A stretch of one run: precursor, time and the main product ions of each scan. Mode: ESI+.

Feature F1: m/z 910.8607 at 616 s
M/Z                   relative abundance
262.2520              0.080
287.2375              0.085
537.4891              0.132
563.5096              0.347
565.5215              0.098
575.5065              0.135
577.5193              0.334
589.5209              1.000
591.5261              0.137
599.5018              0.153
601.5171              0.221
603.5316              0.092
611.5018              0.288
613.5220              0.171
623.5068              0.239
625.5235              0.294
630.6262              0.095
637.5181              0.344
651.5368              0.116
828.7058              0.165
892.8541              0.828
893.7571              0.592

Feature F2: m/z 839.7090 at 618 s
M/Z                   relative abundance
265.2499              0.008
313.2725              0.009
521.4643              0.012
521.8119              0.012
523.4730              0.152
523.5089              0.009
537.4918              0.008
539.5057              0.017
549.4836              0.112
551.5015              0.115
565.5129              0.019
565.5355              0.008
566.5018              0.027
566.5229              0.020
577.5177              0.091
578.5358              0.010
579.5167              0.019
580.5237              0.012
822.7463              0.013
822.7800              0.016
837.1196              0.014
839.7166              1.000

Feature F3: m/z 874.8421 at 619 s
M/Z                   relative abundance
263.2377              0.050
265.2530              0.035
313.2743              0.034
339.2895              0.027
549.4891              0.025
551.5032              0.030
552.5082              0.061
553.5107              0.058
573.4854              0.022
575.5037              1.000
577.5187              0.825
600.5088              0.032
601.5192              0.964
603.5342              0.344
839.7498              0.045
857.7609              0.278
871.9967              0.042

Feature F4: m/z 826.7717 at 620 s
M/Z                   relative abundance
497.4644              0.005
523.4647              0.012
524.4758              0.046
525.4783              0.081
526.4828              0.095
527.4837              0.051
549.4946              0.006
550.4903              0.064
551.4919              0.201
551.5542              0.007
552.4965              0.252
553.5043              0.206
554.5122              0.068
555.5213              0.041
578.5231              0.023
579.5269              0.055
580.5302              0.094
581.5327              0.072
608.5663              0.009
824.1246              0.006
826.7697              1.000

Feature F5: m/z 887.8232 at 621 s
M/Z                   relative abundance
563.5115              0.102
564.5087              0.200
574.4954              0.105
576.5030              0.153
587.5044              0.305
588.5068              0.652
589.5208              0.445
590.5233              1.000
591.5339              0.179
592.5394              0.328
599.5040              0.285
600.5034              0.763
601.5187              0.222
602.5202              0.431
613.5221              0.155
614.5219              0.389
616.5344              0.101
627.5375              0.089
628.5402              0.149
852.7542              0.149
869.8539              0.492
870.7637              0.887

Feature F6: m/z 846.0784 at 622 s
M/Z                   relative abundance
265.2713              0.452
575.5521              1.000

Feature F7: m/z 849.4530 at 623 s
M/Z                   relative abundance
239.2364              0.032
263.2360              0.039
264.2382              0.020
313.2740              0.036
547.4730              0.022
548.4761              0.042
549.4882              0.352
550.4915              0.508
551.5030              0.524
552.5061              0.682
574.6719              0.020
575.5029              0.856
576.5068              1.000
577.5187              0.258
578.5219              0.425
603.5361              0.059
604.5388              0.129
814.7361              0.029
832.7478              0.089
847.0557              0.050

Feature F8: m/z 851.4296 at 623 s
M/Z                   relative abundance
549.4889              0.056
550.4878              0.185
551.4969              0.343
552.5054              0.501
553.5099              0.447
554.5140              0.302
575.5034              0.121
576.5084              0.527
577.5121              1.000
578.5162              0.895
579.5237              0.189
580.5306              0.141
604.5438              0.026
605.5421              0.045
606.5471              0.033
834.7575              0.046

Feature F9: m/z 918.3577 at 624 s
M/Z                   relative abundance
611.9222              0.025
612.8874              0.181
613.8920              1.000
614.8992              0.185
918.3535              0.897

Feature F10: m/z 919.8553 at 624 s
M/Z                   relative abundance
88.1128               0.098
612.8826              0.035
613.8926              0.464
614.8967              1.000
615.8997              0.433
616.9072              0.023
919.8535              0.734

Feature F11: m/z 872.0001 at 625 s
M/Z                   relative abundance
266.2767              0.131
527.4902              0.507
551.5002              0.189
573.4861              0.337
573.5220              0.048
575.4985              0.386
575.5282              0.145
577.5226              0.241
589.5204              0.098
599.5143              0.393
601.5040              0.862
613.6396              0.149
615.5064              0.100
853.7424              0.117
854.8212              0.176
857.7405              0.235
857.7754              1.000

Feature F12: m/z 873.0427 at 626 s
M/Z                   relative abundance
265.2570              0.027
313.2719              0.038
549.4957              0.046
551.5112              0.266
573.4940              0.286
575.5031              1.000
577.5202              0.301
579.5483              0.033
599.5067              0.769
601.5125              0.166
601.5430              0.065
603.5367              0.041
605.5601              0.045
837.7397              0.061
854.8335              0.021
855.7014              0.034
855.7362              0.260
855.7727              0.129

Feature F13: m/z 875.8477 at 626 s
M/Z                   relative abundance
263.2364              0.081
264.2399              0.040
265.2520              0.040
313.2735              0.058
339.2894              0.043
551.5032              0.074
552.5066              0.127
573.4874              0.053
574.4908              0.103
575.5018              0.646
576.5051              0.851
577.5168              0.634
578.5203              0.823
579.5327              0.036
580.5350              0.061
601.5176              0.679
602.5213              1.000
603.5363              0.094
604.5347              0.213
840.7527              0.110
858.7628              0.506
872.9967              0.075

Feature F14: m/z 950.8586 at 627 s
M/Z                   relative abundance
265.2541              0.034
313.2670              0.111
321.2584              0.047
339.2774              0.192
575.5030              0.114
577.5200              0.952
601.5184              0.040
603.5358              1.000
605.5492              0.092
625.5198              0.058
627.5388              0.078
629.5497              0.222
649.5190              0.087
651.5363              0.746
653.5496              0.099
677.5533              0.531
915.7832              0.046
933.7933              0.680
947.7774              0.039

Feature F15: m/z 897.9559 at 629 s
M/Z                   relative abundance
88.1169               0.107
264.2703              0.080
265.2693              0.128
265.2917              0.064
551.5098              0.399
552.4933              0.185
553.5106              0.069
573.5142              0.165
575.5070              0.766
575.5367              0.106
577.5249              1.000
577.5826              0.071
579.5401              0.394
599.5115              0.096
600.5009              0.265
600.6231              0.072
601.5291              0.764
603.5305              0.193
615.5316              0.098
627.5463              0.197
839.7502              0.057
874.7759              0.058

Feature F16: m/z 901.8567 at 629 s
M/Z                   relative abundance
289.2532              0.056
339.2909              0.053
551.5048              0.101
552.5095              0.164
575.5063              0.096
576.5096              0.171
577.5218              0.311
578.5251              0.529
599.5060              0.182
600.5100              0.354
601.5214              0.543
602.5247              1.000
603.5376              0.433
604.5404              0.796
605.5530              0.071
606.5555              0.147
627.5381              0.354
628.5414              0.772
630.5573              0.041
866.7720              0.155
884.7832              0.793
898.9258              0.068

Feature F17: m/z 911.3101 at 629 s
M/Z                   relative abundance
563.5040              0.087
564.4945              0.130
578.5107              0.053
606.8519              0.251
606.9004              0.027
607.8629              0.115
608.8352              0.027
608.8578              0.139
609.8549              0.041
609.8835              0.108
610.8578              0.036
610.8925              0.090
611.8855              0.095
611.9017              0.068
613.8973              0.036
628.5155              0.027
628.5421              0.046
655.5458              0.037
829.6791              0.042
829.7127              0.067
829.7349              0.189
911.3121              1.000

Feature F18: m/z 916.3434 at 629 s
M/Z                   relative abundance
591.5432              0.012
601.5122              0.017
602.5429              0.012
603.5456              0.007
609.8752              0.008
610.8795              0.033
611.8784              0.336
612.8867              0.312
613.8932              0.105
614.9029              0.016
616.5453              0.020
617.5546              0.016
643.5582              0.007
898.9022              0.010
916.3405              1.000

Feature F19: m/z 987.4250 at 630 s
M/Z                   relative abundance
88.1133               0.114
102.1266              0.124
155.1228              0.031
603.5271              0.031
829.7175              0.253
905.7087              0.057
905.7314              0.082
905.7624              0.227
905.7996              0.139
987.4169              1.000

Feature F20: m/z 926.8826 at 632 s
M/Z                   relative abundance
203.1781              0.029
265.2519              0.028
287.2327              0.026
297.2589              0.041
313.2726              0.055
315.2691              0.107
339.2883              0.074
341.2923              0.050
551.5032              0.245
575.5057              0.052
577.5195              0.813
579.5286              0.050
599.5034              0.026
601.5173              0.064
603.5358              0.389
605.5517              0.213
625.5200              0.225
627.5363              0.773
629.5502              0.173
653.5515              1.000
891.7827              0.086
909.7913              0.867

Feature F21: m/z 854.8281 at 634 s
M/Z                   relative abundance
551.5004              0.058
552.5057              0.213
553.5109              0.428
554.5149              0.519
555.5173              0.294
577.5176              0.035
578.5226              0.250
579.5262              0.671
580.5305              1.000
581.5331              0.674
582.5402              0.026
608.5614              0.021
837.7705              0.030

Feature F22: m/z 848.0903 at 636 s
M/Z                   relative abundance
549.4818              1.000
549.5128              0.346
550.4797              0.327
550.4992              0.192
551.4832              0.347
565.5117              0.819
565.5323              0.468
573.4969              0.236
575.4988              0.905
577.5093              0.237
577.5330              0.237
591.5220              0.120
591.5443              0.998
830.7308              0.567

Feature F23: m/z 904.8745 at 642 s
M/Z                   relative abundance
575.5035              0.051
577.5174              0.392
578.5222              0.026
579.5284              0.053
580.5401              0.021
581.5380              0.020
601.5200              0.021
602.5217              0.077
603.5331              0.542
604.5358              0.147
605.5488              1.000
606.5540              0.076
607.5579              0.124
630.5555              0.039
631.5650              0.495
887.7983              0.097
901.9393              0.021

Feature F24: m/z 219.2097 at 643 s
M/Z                   relative abundance
54.9899               0.067
67.0536               0.032
69.0711               0.032
71.9572               0.035
79.0559               0.070
91.0559               0.048
93.0728               0.055
98.9756               1.000
105.0731              0.043
107.0873              0.072
119.0867              0.082
121.1000              0.077
133.0970              0.022
135.1175              0.058
145.1020              0.033
149.1344              0.051
158.9940              0.141
159.0328              0.256
163.1234              0.028
203.1439              0.119
203.1590              0.024
219.2097              0.328

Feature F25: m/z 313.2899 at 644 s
M/Z                   relative abundance
69.0696               0.032
91.0546               1.000
95.0835               0.029
107.0850              0.045
123.1212              0.049
135.1109              0.051
147.1149              0.056
149.0221              1.000
159.1139              0.031
161.1321              0.049
163.1414              0.056
173.1312              0.038
189.1624              0.034
203.1765              0.062
205.0862              0.302
217.2018              0.029
229.2019              0.103
239.0701              0.045
257.2215              0.031
296.1767              0.050
296.2086              0.034
313.2894              0.714

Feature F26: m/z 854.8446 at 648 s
M/Z                   relative abundance
551.5048              0.178
552.5070              0.494
553.5096              0.524
579.5342              0.252
580.5387              0.853
581.5416              1.000

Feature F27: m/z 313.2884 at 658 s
M/Z                   relative abundance
91.0546               0.776
109.0997              0.029
119.0881              0.054
121.0288              0.051
121.1008              0.040
133.0971              0.032
135.1192              0.071
147.1138              0.043
149.0244              1.000
149.1349              0.075
175.1447              0.031
189.1698              0.035
203.1830              0.047
205.0843              0.256
217.1949              0.068
229.1902              0.035
231.2192              0.043
243.2103              0.066
257.2521              0.030
269.0417              0.035
271.2381              0.039
313.2904              0.806

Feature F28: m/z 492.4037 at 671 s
M/Z                   relative abundance
60.0821               0.034
102.1278              1.000
251.0405              0.031
307.1021              0.027
363.1727              0.196
391.2895              0.049
419.2314              0.037
419.2461              0.056
475.2992              0.175
492.4075              0.517

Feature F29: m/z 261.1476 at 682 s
M/Z                   relative abundance
77.0498               0.073
88.1164               0.058
98.9753               1.000
98.9878               0.192
99.9748               0.179
99.9881               0.041
140.0022              0.196
140.0116              0.106
141.0051              0.172
141.0421              0.172
158.9899              0.078
159.0353              0.182
159.9675              0.052
160.0318              0.209
201.0518              0.088
201.0632              0.117
201.1085              0.176
219.0805              0.031
220.0896              0.164
226.0766              0.062
226.1939              0.124
242.9705              0.376

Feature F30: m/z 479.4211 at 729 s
M/Z                   relative abundance
88.1129               1.000
89.1159               0.241
413.2682              0.021

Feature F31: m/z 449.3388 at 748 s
M/Z                   relative abundance
59.0631               0.343
88.1132               0.009
102.1253              0.019
267.1371              0.011
366.2126              0.013
366.2261              0.010
407.1945              0.017
407.2444              0.010
414.2890              0.031
431.0688              0.014
431.3488              0.010
449.3436              1.000

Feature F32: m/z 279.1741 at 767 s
M/Z                   relative abundance
54.9879               0.023
98.9756               0.933
121.0278              0.047
149.0226              1.000
158.9957              0.354
159.0323              0.613
167.0322              0.023
173.0515              0.038
201.0458              0.415
205.0850              0.079
219.0538              0.144
219.0898              0.156

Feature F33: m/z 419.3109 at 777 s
M/Z                   relative abundance
57.0732               0.064
71.0870               0.093
85.1026               0.079
88.1126               0.016
107.0501              0.018
127.1469              0.108
149.0226              0.780
167.0334              0.027
186.9986              0.019
268.9925              0.028
275.1647              0.129
293.1762              0.106
336.1825              0.052
336.1976              0.021
358.9506              0.035
384.3244              0.055
419.3158              1.000

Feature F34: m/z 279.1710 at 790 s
M/Z                   relative abundance
54.9885               0.023
98.9757               0.891
121.0285              0.045
149.0224              1.000
158.9960              0.334
159.0324              0.601
167.0339              0.027
173.0511              0.034
201.0457              0.392
205.0855              0.078
219.0537              0.142
219.0900              0.167

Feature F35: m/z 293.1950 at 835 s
M/Z                   relative abundance
88.1132               0.150
98.9757               0.097
101.0618              0.089
102.1261              0.180
126.0660              0.060
128.9541              0.556
135.0000              0.196
149.0220              0.315
153.0494              0.066
168.1178              0.138
172.9862              0.585
173.0108              0.117
181.0471              0.216
192.1229              0.123
209.1194              0.476
210.1259              0.271
210.1552              0.077
233.0414              0.149
234.1811              0.136
237.1111              1.000
251.1496              0.310
251.1765              0.113

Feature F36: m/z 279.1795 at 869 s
M/Z                   relative abundance
54.9875               0.024
98.9755               1.000
121.0276              0.046
149.0227              0.907
158.9958              0.432
159.0319              0.638
167.0332              0.022
173.0511              0.033
201.0458              0.391
205.0853              0.075
219.0531              0.184
219.0893              0.172

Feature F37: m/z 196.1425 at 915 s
M/Z                   relative abundance
54.9387               0.026
69.9625               0.153
71.9417               0.109
84.0822               0.020
112.0503              0.361
113.9505              1.000
154.0647              0.053
154.0969              0.356
154.9771              0.912
179.0853              0.026
179.1214              0.030
196.1447              0.750

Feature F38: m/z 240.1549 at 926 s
M/Z                   relative abundance
84.0821               0.048
85.0401               0.538
114.0301              0.031
127.0860              1.000
149.0213              0.064
156.0776              0.042
157.9735              0.026
180.9776              0.068
198.0860              0.121
198.1224              0.096
223.1015              0.027

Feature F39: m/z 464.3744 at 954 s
M/Z                   relative abundance
73.0486               0.024
74.0977               0.490
88.1145               0.057
147.0623              0.040
147.0750              0.013
149.0229              0.044
207.0302              0.064
223.0591              0.049
341.0072              0.031
341.0156              0.046
341.0252              0.041
341.0332              0.020
342.0141              0.061
343.0154              0.414
381.2147              0.076
429.0739              0.046
429.0957              0.092
431.0883              0.442
447.1204              0.666
447.2176              0.023
464.3725              1.000

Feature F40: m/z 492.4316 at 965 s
M/Z                   relative abundance
60.0831               0.024
102.1279              1.000
149.0236              0.022
251.0457              0.036
307.1065              0.057
363.1725              0.141
419.2348              0.100
475.2965              0.174

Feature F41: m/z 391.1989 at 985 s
M/Z                   relative abundance
71.0864               0.031
113.1325              0.021
121.0281              0.022
149.0228              1.000
167.0332              0.119
279.1591              0.068

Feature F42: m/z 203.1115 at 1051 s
M/Z                   relative abundance
60.0469               0.191
82.9987               1.000
101.0086              0.757
101.9507              0.129
102.0909              0.791
102.1285              0.301
102.9549              0.047
111.0020              0.036
143.0172              0.173
143.0545              0.870
161.0646              0.043
161.0941              0.130
161.9655              0.119
185.0904              0.046
185.1337              0.035
186.1120              0.029

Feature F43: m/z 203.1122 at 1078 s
M/Z                   relative abundance
60.0443               0.038
82.9983               1.000
101.0078              0.719
101.9497              0.031
101.9577              0.026
102.0921              0.189
102.1224              0.038
102.9491              0.023
111.0028              0.030
119.0184              0.037
123.0808              0.053
125.0212              0.031
128.9537              0.035
142.9744              0.044
143.0175              0.191
143.0324              0.054
143.0549              0.766
159.1158              0.025
161.0654              0.050
161.0942              0.084
203.1132              0.286

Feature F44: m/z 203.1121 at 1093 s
M/Z                   relative abundance
60.0443               0.076
82.9986               1.000
83.9985               0.022
100.0774              0.032
101.0082              0.726
101.9503              0.068
101.9727              0.082
102.0934              0.225
105.0688              0.033
111.0041              0.057
117.0679              0.044
143.0043              0.029
143.0193              0.155
143.0540              0.883
161.0659              0.154
170.1145              0.035
186.0826              0.022
186.1063              0.044
203.1113              0.204

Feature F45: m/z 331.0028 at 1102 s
M/Z                   relative abundance
91.0550               0.186
92.0572               0.108
98.9844               1.000
149.0236              0.271
150.0253              0.152
174.9892              0.201
176.9881              0.383
205.0825              0.078
206.0879              0.112
211.0659              0.073
228.8954              0.076
252.9966              0.343
254.9956              0.183
270.8749              0.070
270.9258              0.083
270.9868              0.163
271.0921              0.070
271.9406              0.067
312.8483              0.069
312.9168              0.083
314.1476              0.338
331.0024              0.874

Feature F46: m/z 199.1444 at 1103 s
M/Z                   relative abundance
54.9869               0.055
57.9359               0.173
84.0816               0.058
98.0026               0.094
98.9631               0.286
98.9746               0.477
100.0413              0.053
113.9846              0.179
116.9463              0.231
129.0898              0.096
129.1059              0.084
138.9666              0.146
138.9991              0.075
140.0012              0.100
153.0691              0.052
156.0772              0.075
157.0790              0.146
157.0989              0.296
157.1336              0.071
157.9744              0.953
158.0082              0.058
199.1430              1.000

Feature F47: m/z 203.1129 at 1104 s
M/Z                   relative abundance
82.9993               1.000
84.0039               0.065
101.0077              0.642
101.0227              0.081
101.9490              0.263
102.0952              0.126
102.9562              0.031
111.0112              0.075
119.0166              0.033
123.0807              0.045
125.0299              0.159
142.9666              0.085
143.0213              0.079
143.0314              0.036
143.0533              0.937
143.0845              0.073
144.0614              0.036
161.0629              0.116
161.1006              0.197
161.9688              0.064
185.1295              0.041
203.1127              0.279

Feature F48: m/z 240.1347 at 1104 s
M/Z                   relative abundance
85.0412               0.252
114.0332              0.033
115.0097              0.014
127.0864              0.619
138.9663              0.021
149.0207              0.034
149.0295              0.023
155.0803              0.013
156.0820              0.013
157.9757              0.014
163.0763              0.013
171.0870              0.027
180.9723              0.017
181.1434              0.017
198.0911              0.095
198.1266              0.054
198.9962              0.033
205.0592              0.015
205.1199              0.015
212.1326              0.015
223.1187              0.015
240.1329              1.000

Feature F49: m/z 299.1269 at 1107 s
M/Z                   relative abundance
57.0741               0.049
96.9505               0.143
130.9375              0.758
153.0112              0.069
153.0250              0.045
172.9417              0.078
174.9367              0.051
180.9764              0.055
186.9997              1.000
194.9237              0.052
196.9187              0.048
197.1241              0.054
215.1118              0.050
216.9513              0.136
238.9157              0.068
238.9476              0.038
243.0619              0.369
257.1667              0.031
257.9855              0.055
280.9207              0.087
281.2096              0.033
299.1269              0.650

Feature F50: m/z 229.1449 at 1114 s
M/Z                   relative abundance
55.0635               0.214
55.0708               0.214
91.0577               0.367
95.0842               0.281
119.0875              0.315
127.0836              0.831
127.9554              0.725
127.9650              0.109
128.0703              0.653
129.0545              0.728
145.1206              0.348
154.9293              0.239
159.1156              0.485
169.0974              1.000
187.1091              0.132
187.1404              0.877
194.1654              0.402
211.1256              0.140
211.1564              0.466

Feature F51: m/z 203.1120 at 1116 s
M/Z                   relative abundance
60.0484               0.045
82.9983               1.000
101.0085              0.654
101.9500              0.146
102.0894              0.098
143.0147              0.149
143.0554              0.698
144.0961              0.032
161.0679              0.033
161.0903              0.075
161.9655              0.033
185.1045              0.027
203.1088              0.248

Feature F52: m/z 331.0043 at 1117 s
M/Z                   relative abundance
80.9735               0.070
91.0556               0.226
92.0574               0.156
98.9846               1.000
149.0231              0.258
150.0258              0.192
174.9909              0.295
176.9899              0.451
206.0880              0.203
228.9000              0.169
229.9789              0.143
252.9982              0.371
254.9959              0.263
270.9052              0.132
270.9411              0.074
270.9766              0.052
271.0214              0.065
271.9330              0.065
272.9348              0.052
288.8653              0.053
314.1439              0.431
331.0021              0.948

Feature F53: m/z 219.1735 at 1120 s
M/Z                   relative abundance
54.9885               0.062
71.9527               0.021
98.9758               1.000
158.9962              0.132
159.0323              0.331
203.1423              0.047
219.1739              0.177

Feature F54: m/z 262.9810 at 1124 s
M/Z                   relative abundance
82.9987               0.563
98.9763               0.075
101.0082              0.750
101.9502              0.256
101.9727              0.034
104.9929              0.233
110.9969              0.025
142.9754              0.126
143.0189              0.384
143.0550              1.000
161.0629              0.051
162.0054              0.137
179.0531              0.029
180.9693              0.021
202.9669              0.068
203.0335              0.080
203.0739              0.378
203.1122              0.663
221.0914              0.047
221.1099              0.062
221.1373              0.047
262.9796              0.553

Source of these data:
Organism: Homo sapiens
Material: plasma
Project: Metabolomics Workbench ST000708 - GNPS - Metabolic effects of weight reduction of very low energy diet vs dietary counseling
